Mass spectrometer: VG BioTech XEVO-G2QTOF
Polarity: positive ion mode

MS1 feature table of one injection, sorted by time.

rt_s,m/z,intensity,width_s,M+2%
296,467.240,1.5e2,2,-
296,202.950,1.5e2,2,-
297,547.187,1.5e2,4,-
297,158.003,1.5e2,1,-
297,565.212,1.9e2,3,-
297,407.290,1.8e2,2,-
297,127.042,1.4e2,2,-
297,576.297,2.4e2,5,-
297,583.220,1.6e2,4,-
297,182.988,1.5e2,2,-
297,125.092,1.3e2,2,-
298,792.323,3.4e2,4,-
298,795.347,4.0e2,5,-
298,793.343,2.6e2,5,-
298,425.264,2.7e2,4,-
298,125.095,2.1e2,6,-
298,778.359,2.0e2,5,-
298,453.268,2.0e2,4,-
298,170.085,1.9e2,3,-
298,308.089,1.9e2,5,-
298,636.286,1.6e2,4,-
298,251.176,1.1e2,5,-
300,442.300,3.5e2,4,-
300,755.325,3.4e2,4,-
301,365.140,3.7e2,5,-
301,536.243,2.9e2,4,-
301,553.239,2.5e2,3,-
301,839.346,1.6e2,8,-
301,455.280,1.4e2,5,-
301,549.213,1.2e2,4,-
301,187.059,2.8e2,5,-
301,839.334,2.3e2,4,-
301,439.283,2.1e2,3,-
301,457.296,1.9e2,2,-
301,607.286,1.8e2,5,-
301,127.038,1.7e2,5,-
301,182.984,1.5e2,5,-
301,211.134,1.5e2,7,-
302,128.954,1.7e2,5,-
302,756.328,1.4e2,5,-
302,437.267,1.5e2,5,-
302,123.078,1.2e2,3,-
302,249.151,1.2e2,2,-
303,608.293,3.8e2,1,-
303,423.299,2.9e2,1,-
303,205.068,2.2e2,1,-
303,154.991,1.5e2,4,-
303,199.987,1.5e2,6,-
303,459.314,1.2e2,2,-
303,453.260,2.2e2,2,-
303,811.348,2.2e2,1,-
303,648.297,2.0e2,1,-
303,184.985,1.7e2,7,-
303,171.151,2.2e2,2,-
303,553.246,1.6e2,3,-
303,195.139,1.4e2,2,-
303,111.522,1.2e2,2,-
303,535.223,2.7e2,1,-
303,583.221,2.5e2,2,-
303,139.988,1.5e2,3,-
303,606.260,1.4e2,1,-
303,721.339,1.4e2,3,-
303,552.233,3.3e2,5,-
303,592.307,2.0e2,1,-
303,98.983,1.5e2,1,-
303,110.020,3.5e2,3,-
303,676.356,1.9e2,1,-
303,442.306,1.5e2,2,-
303,184.989,1.1e2,1,-
304,479.224,3.7e2,1,-
304,552.242,2.7e2,2,-
304,608.284,2.5e2,1,-
304,435.251,2.2e2,1,-
304,738.322,2.0e2,2,-
304,191.143,1.7e2,2,-
304,102.034,1.5e2,4,-
304,737.314,2.4e2,2,-
304,239.169,2.2e2,1,-
304,648.314,1.9e2,1,-
304,795.352,1.6e2,1,-
304,90.507,1.2e2,5,-
304,811.365,1.8e2,1,-
304,607.197,1.2e2,2,-
304,675.352,3.0e2,1,-
304,647.285,2.6e2,1,-
304,186.954,2.1e2,2,-
304,479.215,1.9e2,1,-
304,169.118,1.6e2,1,-
304,223.984,1.3e2,1,-
304,158.001,1.3e2,1,-
304,154.991,1.2e2,2,-
304,461.217,1.1e2,1,-
304,534.235,2.4e2,1,-
304,218.121,2.0e2,1,-
304,569.228,1.8e2,1,-
304,469.260,1.7e2,1,-
305,422.205,3.0e2,1,-
305,423.281,2.9e2,2,-
305,428.214,1.6e2,1,-
305,111.983,1.4e2,2,-
305,665.288,1.1e2,2,-
305,739.361,3.0e2,1,-
305,441.295,2.2e2,2,-
305,209.154,1.2e2,2,-
305,754.316,1.2e2,1,-
305,569.253,2.4e2,1,-
305,130.962,2.3e2,2,-
305,590.282,2.3e2,1,-
305,225.147,2.1e2,2,-
305,459.306,1.9e2,2,-
305,515.210,1.4e2,1,-
305,202.951,1.3e2,4,-
305,365.141,1.2e2,1,-
305,169.978,2.5e2,3,-
305,249.148,1.3e2,1,-
305,583.230,1.3e2,1,-
305,740.341,1.2e2,2,-
305,182.985,1.3e2,1,-
305,470.267,1.2e2,2,-
306,509.180,3.1e2,1,-
306,608.274,2.2e2,1,-
306,225.145,1.8e2,2,-
306,127.037,1.6e2,2,-
306,592.288,1.5e2,2,-
306,130.967,3.6e2,3,-
306,181.121,2.5e2,2,-
306,574.286,1.9e2,2,-
306,236.144,1.1e2,1,-
306,308.088,1.9e2,1,-
306,549.222,1.8e2,2,-
306,422.199,1.8e2,2,-
306,147.931,1.5e2,2,-
306,608.284,1.4e2,1,-
306,469.259,3.4e2,2,-
306,451.243,1.8e2,3,-
306,553.224,1.6e2,1,-
306,171.147,1.4e2,2,-
306,591.290,1.4e2,1,-
306,423.290,1.2e2,1,-
306,451.254,1.6e2,1,-
307,737.342,1.7e2,2,-
307,139.111,1.5e2,2,-
307,128.951,2.4e2,2,-
307,142.122,2.0e2,2,-
307,155.108,1.8e2,2,-
307,452.247,1.3e2,1,-
307,190.955,1.2e2,3,-
307,171.992,1.5e2,6,-
307,533.239,1.9e2,1,-
307,154.993,1.7e2,3,-
307,90.505,1.5e2,2,-
307,308.095,1.4e2,3,-
307,91.503,1.1e2,1,-
307,549.206,1.6e2,2,-
308,308.089,2.1e2,2,-
308,254.157,3.5e2,2,-
308,549.223,2.9e2,1,-
308,405.273,2.4e2,2,-
308,576.291,2.3e2,1,-
308,89.507,1.8e2,3,-
308,237.131,2.0e2,2,-
308,184.987,2.0e2,4,-
308,188.961,1.2e2,2,-
308,423.282,2.5e2,2,-
309,678.283,1.4e2,1,-
309,147.935,1.3e2,2,-
309,112.018,4.0e2,3,-
309,169.974,2.0e2,3,-
309,345.296,2.2e2,1,-
309,551.240,1.6e2,1,-
309,255.161,1.3e2,2,-
309,211.135,1.2e2,2,-
309,439.285,3.6e2,2,-
309,155.105,2.6e2,3,-
310,110.020,3.8e2,2,-
310,569.243,1.6e2,1,-
310,443.283,1.5e2,2,-
310,453.264,1.5e2,2,-
310,457.279,1.3e2,1,-
310,331.200,3.5e2,1,-
310,171.994,1.8e2,4,-
310,171.151,1.5e2,1,-
310,405.281,1.5e2,2,-
310,225.149,1.5e2,1,-
310,453.278,1.2e2,2,-
310,188.957,1.2e2,5,-
310,441.303,3.4e2,1,-
310,184.987,1.7e2,8,-
310,567.228,1.6e2,4,-
310,137.987,1.5e2,1,-
310,439.276,1.8e2,6,-
310,139.114,1.6e2,4,-
310,99.081,1.5e2,2,-
310,607.158,1.2e2,2,-
310,551.225,1.8e2,1,-
310,510.196,1.2e2,1,-
310,186.956,3.3e2,5,-
310,128.950,2.6e2,5,-
310,158.003,1.9e2,4,-
310,315.136,1.5e2,1,-
